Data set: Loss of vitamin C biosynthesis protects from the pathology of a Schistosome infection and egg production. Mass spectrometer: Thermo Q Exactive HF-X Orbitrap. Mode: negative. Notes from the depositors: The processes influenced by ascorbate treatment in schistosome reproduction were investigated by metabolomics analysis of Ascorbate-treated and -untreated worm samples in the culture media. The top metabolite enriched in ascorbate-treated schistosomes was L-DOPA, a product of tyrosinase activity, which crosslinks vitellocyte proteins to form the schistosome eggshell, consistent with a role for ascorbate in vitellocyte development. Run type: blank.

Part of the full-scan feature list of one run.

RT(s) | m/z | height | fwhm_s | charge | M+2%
497 | 108.045 | 7.9e4 | 9 | - | -
498 | 170.997 | 5.5e5 | 41 | - | -
498 | 188.056 | 3.1e5 | 14 | - | -
498 | 311.169 | 2.6e5 | 58 | - | -
498 | 172.830 | 2.1e5 | 8 | - | -
498 | 334.126 | 1.3e5 | 18 | - | -
498 | 297.083 | 1.3e5 | 16 | - | -
498 | 295.094 | 1.2e5 | 29 | - | -
498 | 299.038 | 1.2e5 | 9 | - | -
498 | 114.002 | 1.0e5 | 7 | - | -
498 | 329.124 | 8.9e4 | 37 | - | -
498 | 344.110 | 8.8e4 | 15 | - | -
498 | 96.960 | 8.4e4 | 13 | - | -
499 | 166.054 | 7.5e5 | 85 | - | -
499 | 170.833 | 3.4e5 | 7 | - | -
499 | 168.836 | 2.2e5 | 8 | - | -
499 | 209.934 | 2.1e5 | 20 | - | -
499 | 142.033 | 8.2e4 | 10 | - | -
500 | 210.932 | 9.2e5 | 20 | - | -
500 | 286.912 | 3.0e5 | 18 | - | -
500 | 131.035 | 2.7e5 | 56 | - | -
500 | 157.051 | 2.0e5 | 48 | - | -
500 | 331.126 | 9.5e4 | 10 | - | -
500 | 243.132 | 7.5e4 | 16 | - | -
500 | 185.046 | 7.4e4 | 10 | - | -
500 | 88.056 | 7.3e4 | 18 | - | -
502 | 194.906 | 1.2e6 | 18 | - | -
502 | 305.995 | 3.2e5 | 12 | - | -
502 | 235.954 | 2.5e5 | 20 | - | -
502 | 71.014 | 1.5e5 | 20 | - | -
502 | 133.027 | 1.2e5 | 16 | - | -
502 | 99.045 | 1.1e5 | 23 | - | -
502 | 186.023 | 1.1e5 | 8 | - | -
502 | 243.059 | 1.1e5 | 13 | - | -
502 | 160.061 | 1.0e5 | 10 | - | -
502 | 88.025 | 8.6e4 | 7 | - | -
502 | 145.014 | 7.4e4 | 16 | - | -
503 | 346.987 | 1.1e5 | 7 | - | -
503 | 383.973 | 1.1e5 | 10 | - | -
503 | 331.014 | 1.0e5 | 6 | - | -
503 | 217.072 | 7.8e4 | 12 | - | -
503 | 189.989 | 7.0e4 | 10 | - | -
504 | 287.050 | 7.4e5 | 8 | 1 | -
504 | 115.004 | 5.6e5 | 12 | - | -
504 | 154.012 | 4.8e5 | 10 | - | -
504 | 251.989 | 2.7e5 | 8 | - | -
504 | 236.015 | 2.6e5 | 9 | - | -
504 | 214.033 | 1.0e5 | 10 | - | -
504 | 303.024 | 1.0e5 | 6 | - | -
504 | 309.032 | 8.6e4 | 7 | - | -
504 | 340.924 | 8.4e4 | 46 | - | -
504 | 211.971 | 7.7e4 | 10 | - | -
504 | 127.076 | 7.0e4 | 15 | - | -
505 | 232.130 | 1.8e5 | 10 | - | -
505 | 247.971 | 1.6e5 | 10 | - | -
505 | 175.047 | 1.6e5 | 10 | - | -
505 | 169.986 | 1.5e5 | 9 | - | -
505 | 191.056 | 1.4e5 | 47 | - | -
505 | 158.046 | 7.6e4 | 25 | - | -
506 | 119.036 | 3.5e5 | 13 | - | -
506 | 170.046 | 3.1e5 | 7 | - | -
506 | 202.036 | 2.9e5 | 13 | - | -
506 | 175.061 | 2.5e5 | 37 | - | -
506 | 265.083 | 1.9e5 | 13 | - | -
506 | 499.204 | 1.7e5 | 10 | - | -
506 | 268.946 | 1.3e5 | 15 | - | -
506 | 203.056 | 1.0e5 | 52 | - | -
506 | 186.041 | 9.6e4 | 23 | - | -
506 | 273.883 | 7.7e4 | 9 | - | -
507 | 174.041 | 9.4e5 | 14 | - | -
507 | 272.883 | 2.6e5 | 6 | - | -
507 | 239.068 | 2.0e5 | 5 | - | -
507 | 195.906 | 1.6e5 | 15 | - | -
507 | 260.023 | 1.5e5 | 21 | - | -
507 | 211.931 | 1.2e5 | 14 | - | -
507 | 288.909 | 1.2e5 | 15 | - | -
507 | 164.035 | 7.1e4 | 37 | - | -
509 | 166.023 | 1.3e6 | 5 | - | -
509 | 203.067 | 1.1e6 | 10 | 1 | -
509 | 154.062 | 6.9e5 | 16 | - | -
509 | 185.057 | 5.7e5 | 9 | - | -
509 | 179.014 | 2.0e5 | 41 | - | -
509 | 155.005 | 1.6e5 | 6 | - | -
509 | 225.049 | 1.5e5 | 9 | - | -
509 | 406.902 | 1.0e5 | 63 | - | -
509 | 241.181 | 7.5e4 | 15 | - | -
510 | 260.999 | 5.2e5 | 10 | - | -
510 | 164.012 | 4.4e5 | 9 | - | -
510 | 351.012 | 2.5e5 | 9 | - | -
510 | 283.105 | 1.4e5 | 9 | - | -
510 | 218.067 | 1.3e5 | 10 | - | -
510 | 196.073 | 7.2e4 | 16 | - | -
511 | 398.130 | 6.1e5 | 15 | - | -
511 | 344.006 | 4.0e5 | 9 | 1 | -
511 | 215.067 | 2.0e5 | 15 | - | -
511 | 116.928 | 1.6e5 | 25 | - | -
511 | 120.012 | 1.3e5 | 10 | - | -
511 | 255.241 | 1.2e5 | 25 | - | -
511 | 366.986 | 1.1e5 | 6 | - | -
511 | 326.049 | 9.5e4 | 10 | - | -
511 | 375.160 | 9.4e4 | 12 | - | -
511 | 273.157 | 7.5e4 | 8 | - | -
512 | 137.996 | 1.4e5 | 59 | - | -
512 | 155.066 | 8.6e4 | 13 | - | -
512 | 291.084 | 8.4e4 | 12 | - | -
512 | 271.228 | 8.3e4 | 43 | - | -
513 | 247.094 | 1.1e6 | 8 | 1 | -
513 | 276.973 | 1.9e5 | 10 | - | -
513 | 119.060 | 1.1e5 | 7 | - | -
513 | 121.026 | 1.0e5 | 7 | - | -
513 | 194.046 | 1.0e5 | 15 | - | -
513 | 158.061 | 7.0e4 | 49 | - | -
514 | 255.227 | 1.5e5 | 25 | - | -
514 | 399.134 | 1.1e5 | 16 | - | -
515 | 164.980 | 1.2e6 | 20 | 1 | -
515 | 100.986 | 2.2e5 | 32 | - | -
515 | 313.053 | 1.0e5 | 10 | - | -
515 | 178.051 | 8.5e4 | 16 | - | -
515 | 160.949 | 8.3e4 | 54 | - | -
517 | 255.225 | 1.6e5 | 63 | - | -
517 | 102.064 | 1.2e5 | 36 | - | -
517 | 283.175 | 1.1e5 | 25 | - | -
517 | 202.026 | 8.3e4 | 86 | - | -
518 | 283.030 | 2.8e5 | 11 | - | -
518 | 246.981 | 1.2e5 | 39 | - | -
518 | 220.945 | 1.2e5 | 38 | - | -
518 | 162.049 | 1.2e5 | 7 | - | -
518 | 338.984 | 1.0e5 | 30 | - | -
518 | 282.033 | 8.9e4 | 10 | - | -
518 | 173.118 | 8.1e4 | 79 | - | -
518 | 242.115 | 7.7e4 | 6 | - | -
518 | 261.059 | 7.5e4 | 8 | - | -
519 | 93.035 | 5.2e5 | 30 | - | -
519 | 225.422 | 1.7e5 | 15 | - | -
519 | 174.955 | 1.7e5 | 48 | - | -
519 | 260.125 | 1.2e5 | 15 | - | -
519 | 255.060 | 1.1e5 | 10 | - | -
519 | 361.007 | 1.1e5 | 9 | - | -
519 | 300.049 | 8.6e4 | 9 | - | -
520 | 77.040 | 2.7e5 | 13 | - | -
520 | 258.038 | 1.0e5 | 9 | - | -
520 | 155.037 | 9.1e4 | 33 | - | -
520 | 176.072 | 9.1e4 | 29 | - | -
520 | 300.492 | 9.0e4 | 21 | - | -
520 | 134.865 | 7.5e4 | 16 | - | -
521 | 274.105 | 6.9e5 | 9 | 1 | -
521 | 119.059 | 1.7e5 | 55 | - | -
521 | 262.955 | 1.5e5 | 33 | - | -
521 | 223.020 | 1.3e5 | 29 | - | -
521 | 283.353 | 1.0e5 | 60 | - | -
521 | 353.028 | 1.0e5 | 21 | - | -
521 | 203.023 | 9.9e4 | 32 | - | -
521 | 296.086 | 9.5e4 | 8 | - | -
521 | 204.971 | 8.9e4 | 13 | - | -
521 | 544.225 | 8.7e4 | 9 | - | -
521 | 284.978 | 7.8e4 | 13 | - | -
522 | 116.972 | 2.2e5 | 40 | - | -
522 | 269.005 | 1.0e5 | 14 | - | -
523 | 242.078 | 1.6e5 | 9 | - | -
523 | 187.001 | 1.4e5 | 18 | - | -
523 | 230.126 | 8.4e4 | 13 | - | -
523 | 291.027 | 7.2e4 | 22 | - | -
525 | 165.022 | 9.0e5 | 17 | - | -
525 | 181.014 | 1.5e5 | 20 | - | -
525 | 132.982 | 1.1e5 | 35 | - | -
525 | 328.925 | 9.4e4 | 22 | - | -
525 | 254.961 | 7.4e4 | 33 | - | -
525 | 298.045 | 7.2e4 | 10 | - | -
526 | 167.026 | 3.3e5 | 30 | - | -
526 | 274.141 | 2.5e5 | 10 | - | -
526 | 158.970 | 1.7e5 | 158 | - | -
526 | 165.008 | 1.7e5 | 9 | - | -
526 | 265.083 | 1.6e5 | 8 | - | -
526 | 336.899 | 1.5e5 | 37 | - | -
526 | 282.071 | 1.4e5 | 9 | - | -
526 | 193.035 | 1.3e5 | 22 | - | -
526 | 196.073 | 1.2e5 | 7 | - | -
526 | 196.065 | 1.1e5 | 20 | - | -
526 | 171.006 | 7.9e4 | 7 | - | -
526 | 416.962 | 7.3e4 | 16 | - | -
527 | 121.005 | 3.4e5 | 23 | - | -
527 | 165.033 | 1.9e5 | 15 | - | -
527 | 202.120 | 1.8e5 | 12 | - | -
527 | 165.002 | 1.5e5 | 20 | - | -
527 | 118.969 | 1.1e5 | 28 | - | -
527 | 311.296 | 7.1e4 | 17 | - | -
528 | 293.176 | 9.8e4 | 24 | - | -
528 | 128.037 | 8.6e4 | 26 | - | -
528 | 168.027 | 8.6e4 | 28 | - | -
529 | 165.058 | 8.4e5 | 7 | 1 | -
529 | 374.157 | 6.8e5 | 9 | 1 | -
529 | 165.014 | 4.4e5 | 10 | - | -
529 | 121.033 | 1.7e5 | 17 | - | -
529 | 158.989 | 1.3e5 | 86 | - | -
529 | 343.995 | 1.2e5 | 15 | - | -
529 | 122.035 | 9.9e4 | 29 | - | -
529 | 116.995 | 9.1e4 | 16 | - | -
529 | 117.043 | 8.6e4 | 13 | - | -
530 | 173.957 | 2.2e5 | 48 | - | -
530 | 283.354 | 7.6e4 | 26 | - | -
530 | 158.046 | 7.2e4 | 7 | - | -
530 | 123.009 | 7.1e4 | 28 | - | -
532 | 186.041 | 7.7e4 | 21 | - | -
532 | 246.057 | 7.4e4 | 13 | - | -
533 | 174.041 | 9.0e5 | 9 | 1 | -
533 | 165.027 | 2.4e5 | 26 | - | -
533 | 165.010 | 1.5e5 | 13 | - | -
533 | 123.034 | 1.2e5 | 12 | - | -
533 | 333.059 | 1.1e5 | 12 | - | -
533 | 151.061 | 7.1e4 | 33 | - | -
534 | 165.016 | 8.1e5 | 10 | - | -
534 | 121.004 | 3.8e5 | 14 | - | -
534 | 121.027 | 3.1e5 | 22 | - | -
534 | 165.036 | 1.6e5 | 21 | - | -
534 | 165.005 | 1.4e5 | 21 | - | -
534 | 165.983 | 1.1e5 | 31 | - | -
534 | 155.038 | 9.6e4 | 45 | - | -
535 | 74.025 | 1.4e6 | 40 | - | -
535 | 203.067 | 4.8e5 | 9 | - | -
535 | 431.178 | 1.2e5 | 7 | - | -
536 | 354.994 | 1.1e5 | 8 | - | -
536 | 154.966 | 1.1e5 | 32 | - | -
536 | 356.993 | 9.9e4 | 8 | - | -
536 | 265.148 | 9.7e4 | 25 | - | -
536 | 283.177 | 8.2e4 | 25 | - | -
537 | 352.997 | 2.2e5 | 9 | - | -
537 | 165.031 | 1.9e5 | 28 | - | -
537 | 165.006 | 1.8e5 | 12 | - | -
537 | 282.071 | 1.2e5 | 7 | - | -
537 | 201.052 | 1.1e5 | 20 | - | -
537 | 298.045 | 7.0e4 | 5 | - | -
538 | 114.980 | 8.8e4 | 72 | - | -
541 | 115.040 | 4.9e5 | 192 | - | -
541 | 374.132 | 4.3e5 | 12 | 1 | -
541 | 348.001 | 2.9e5 | 9 | - | -
541 | 159.030 | 2.1e5 | 20 | - | -
541 | 347.121 | 9.9e4 | 10 | - | -
541 | 156.030 | 9.9e4 | 20 | - | -
541 | 315.254 | 8.2e4 | 10 | - | -
541 | 158.061 | 8.0e4 | 15 | - | -
542 | 347.003 | 1.6e5 | 9 | - | -
542 | 406.902 | 7.7e4 | 8 | - | -
542 | 130.957 | 7.7e4 | 18 | - | -
543 | 255.225 | 1.4e5 | 17 | - | -
544 | 219.062 | 1.2e6 | 8 | 1 | -
544 | 189.052 | 2.6e5 | 8 | - | -
544 | 229.047 | 1.8e5 | 8 | - | -
545 | 306.077 | 7.5e4 | 37 | - | -
546 | 147.030 | 7.2e5 | 31 | - | -
546 | 165.015 | 4.2e5 | 12 | - | -
546 | 99.009 | 3.9e5 | 15 | - | -
546 | 325.184 | 2.5e5 | 28 | 1 | -
546 | 246.073 | 2.3e5 | 9 | - | -
546 | 225.423 | 1.4e5 | 29 | - | -
546 | 135.030 | 1.2e5 | 22 | - | -
546 | 175.946 | 1.1e5 | 13 | - | -
546 | 77.040 | 1.1e5 | 9 | - | -
546 | 224.023 | 7.7e4 | 16 | - | -
546 | 139.001 | 7.5e4 | 9 | - | -
548 | 101.024 | 1.6e6 | 14 | - | -
548 | 194.946 | 1.1e6 | 13 | - | -
548 | 178.973 | 7.5e5 | 28 | - | -
548 | 291.083 | 4.7e5 | 9 | 1 | -
548 | 254.913 | 3.8e5 | 10 | - | -
548 | 122.025 | 2.7e5 | 113 | - | -
548 | 232.902 | 2.5e5 | 14 | - | -
548 | 96.952 | 2.4e5 | 10 | - | -
548 | 96.987 | 2.3e5 | 14 | - | -
548 | 336.887 | 2.1e5 | 14 | - | -
548 | 308.058 | 1.5e5 | 17 | - | -
548 | 96.960 | 1.4e5 | 15 | - | -
548 | 198.918 | 1.2e5 | 9 | - | -
548 | 278.921 | 9.6e4 | 12 | - | -
548 | 132.946 | 7.9e4 | 21 | - | -
549 | 73.029 | 7.0e5 | 28 | - | -
549 | 234.914 | 6.8e5 | 13 | - | -
549 | 252.924 | 6.7e5 | 14 | - | -
549 | 216.928 | 5.5e5 | 15 | - | -
549 | 289.115 | 4.3e5 | 10 | - | -
549 | 176.936 | 3.7e5 | 10 | - | -
549 | 314.906 | 2.8e5 | 16 | - | -
549 | 312.891 | 2.4e5 | 10 | - | -
549 | 236.903 | 1.9e5 | 9 | - | -
549 | 314.880 | 1.6e5 | 8 | - | -
549 | 176.944 | 1.1e5 | 12 | - | -
549 | 121.039 | 1.1e5 | 8 | - | -
549 | 154.928 | 1.0e5 | 29 | - | -
549 | 395.131 | 1.0e5 | 20 | - | -
549 | 330.880 | 9.0e4 | 7 | - | -
549 | 253.924 | 8.4e4 | 7 | - | -
549 | 318.877 | 8.2e4 | 14 | - | -
549 | 235.913 | 8.1e4 | 9 | - | -
549 | 456.846 | 8.1e4 | 7 | - | -
549 | 346.993 | 7.3e4 | 17 | - | -
549 | 396.854 | 7.1e4 | 14 | - | -
549 | 294.881 | 7.1e4 | 5 | - | -
550 | 112.040 | 5.9e5 | 16 | - | -
550 | 190.018 | 3.0e5 | 16 | - | -
550 | 98.974 | 1.4e5 | 13 | - | -
550 | 271.105 | 1.2e5 | 15 | - | -
550 | 330.902 | 1.2e5 | 9 | - | -
550 | 234.062 | 9.6e4 | 14 | - | -
550 | 117.016 | 8.5e4 | 7 | - | -
550 | 196.895 | 8.2e4 | 9 | - | -
550 | 223.046 | 8.0e4 | 6 | - | -
550 | 84.991 | 7.6e4 | 28 | - | -
550 | 358.869 | 7.5e4 | 21 | - | -
551 | 181.014 | 3.0e5 | 16 | - | -
551 | 139.007 | 1.7e5 | 27 | - | -
551 | 157.014 | 1.1e5 | 13 | - | -
552 | 298.932 | 2.5e5 | 41 | - | -
552 | 360.141 | 1.5e5 | 13 | - | -
552 | 356.976 | 1.4e5 | 7 | - | -
552 | 352.861 | 1.2e5 | 15 | - | -
552 | 200.943 | 1.1e5 | 32 | - | -
552 | 283.257 | 1.0e5 | 8 | - | -
552 | 162.042 | 7.0e4 | 15 | - | -
553 | 374.157 | 2.0e5 | 32 | - | -
553 | 160.025 | 1.9e5 | 12 | - | -
553 | 276.950 | 8.8e4 | 29 | - | -
553 | 276.895 | 8.7e4 | 14 | - | -
555 | 89.026 | 1.7e5 | 15 | - | -
555 | 260.976 | 1.4e5 | 33 | - | -
555 | 179.035 | 1.1e5 | 10 | - | -
556 | 113.024 | 3.9e5 | 255 | - | -
556 | 77.040 | 1.8e5 | 8 | - | -
556 | 119.011 | 1.6e5 | 37 | - | -
556 | 165.031 | 1.2e5 | 9 | - | -
556 | 461.189 | 9.5e4 | 12 | - | -
556 | 380.935 | 8.7e4 | 33 | - | -
556 | 126.019 | 8.5e4 | 23 | - | -
557 | 166.014 | 1.9e5 | 13 | - | -
557 | 96.977 | 7.5e4 | 29 | - | -
558 | 78.960 | 1.2e5 | 21 | - | -
559 | 165.023 | 4.2e5 | 43 | - | -
559 | 313.969 | 1.3e5 | 17 | - | -
559 | 283.352 | 8.9e4 | 17 | - | -
559 | 315.965 | 7.2e4 | 8 | - | -
560 | 165.015 | 4.0e5 | 22 | - | -
560 | 255.225 | 1.6e5 | 36 | - | -
560 | 422.142 | 7.0e4 | 16 | - | -
561 | 212.075 | 2.1e5 | 177 | - | -
561 | 255.241 | 1.7e5 | 18 | - | -
561 | 133.017 | 1.5e5 | 7 | - | -
561 | 282.958 | 1.4e5 | 39 | - | -
564 | 165.057 | 4.9e5 | 7 | - | -
564 | 165.015 | 3.6e5 | 13 | - | -
564 | 165.033 | 1.3e5 | 27 | - | -
564 | 210.008 | 1.2e5 | 14 | - | -
565 | 255.159 | 1.2e5 | 18 | - | -
565 | 96.952 | 8.8e4 | 14 | - | -
565 | 227.165 | 7.6e4 | 133 | - | -
565 | 283.177 | 7.3e4 | 18 | - | -
566 | 164.979 | 6.3e5 | 7 | - | -
566 | 114.936 | 1.5e5 | 48 | - | -
566 | 183.974 | 1.4e5 | 17 | - | -
567 | 156.991 | 1.5e6 | 33 | - | -
567 | 372.141 | 1.8e5 | 33 | - | -
567 | 255.226 | 1.5e5 | 23 | - | -
567 | 154.966 | 8.4e4 | 20 | - | -
568 | 119.011 | 1.4e5 | 12 | - | -
568 | 474.184 | 9.2e4 | 10 | - | -
570 | 165.022 | 4.4e5 | 18 | - | -
570 | 225.422 | 1.3e5 | 22 | - | -
570 | 165.031 | 1.1e5 | 8 | - | -
570 | 163.025 | 7.2e4 | 15 | - | -
571 | 133.042 | 3.7e5 | 5 | - | -
571 | 132.985 | 2.8e5 | 22 | - | -
571 | 133.016 | 2.4e5 | 7 | - | -
571 | 255.308 | 1.6e5 | 28 | - | -
571 | 133.010 | 1.5e5 | 9 | - | -
571 | 119.037 | 1.3e5 | 18 | - | -
571 | 305.959 | 7.5e4 | 58 | - | -
572 | 156.991 | 1.5e6 | 5 | - | -
572 | 313.969 | 1.4e5 | 10 | - | -
572 | 77.040 | 1.0e5 | 10 | - | -
572 | 196.984 | 9.9e4 | 7 | - | -
572 | 80.012 | 8.2e4 | 18 | - | -
572 | 148.044 | 7.2e4 | 18 | - | -
573 | 236.988 | 1.1e6 | 12 | 1 | 3
573 | 314.965 | 5.5e5 | 9 | - | -
573 | 235.992 | 3.0e5 | 10 | 1 | 22
573 | 71.014 | 2.0e5 | 23 | - | -
573 | 275.022 | 1.1e5 | 6 | - | -
573 | 115.921 | 7.1e4 | 12 | - | -
574 | 76.970 | 2.3e5 | 76 | - | -
574 | 165.007 | 1.1e5 | 14 | - | -
574 | 199.098 | 7.1e4 | 17 | - | -
575 | 165.015 | 4.3e5 | 20 | - | -
575 | 194.997 | 9.6e4 | 9 | - | -
575 | 155.038 | 8.3e4 | 18 | - | -
575 | 283.353 | 7.1e4 | 24 | - | -
575 | 112.004 | 7.0e4 | 21 | - | -
576 | 165.058 | 6.9e5 | 6 | - | -
576 | 311.001 | 1.7e5 | 10 | - | -
576 | 96.987 | 7.8e4 | 20 | - | -
576 | 94.994 | 7.2e4 | 35 | - | -
578 | 101.024 | 1.3e6 | 15 | - | -
578 | 132.923 | 1.5e5 | 65 | - | -
578 | 200.969 | 1.0e5 | 7 | - | -
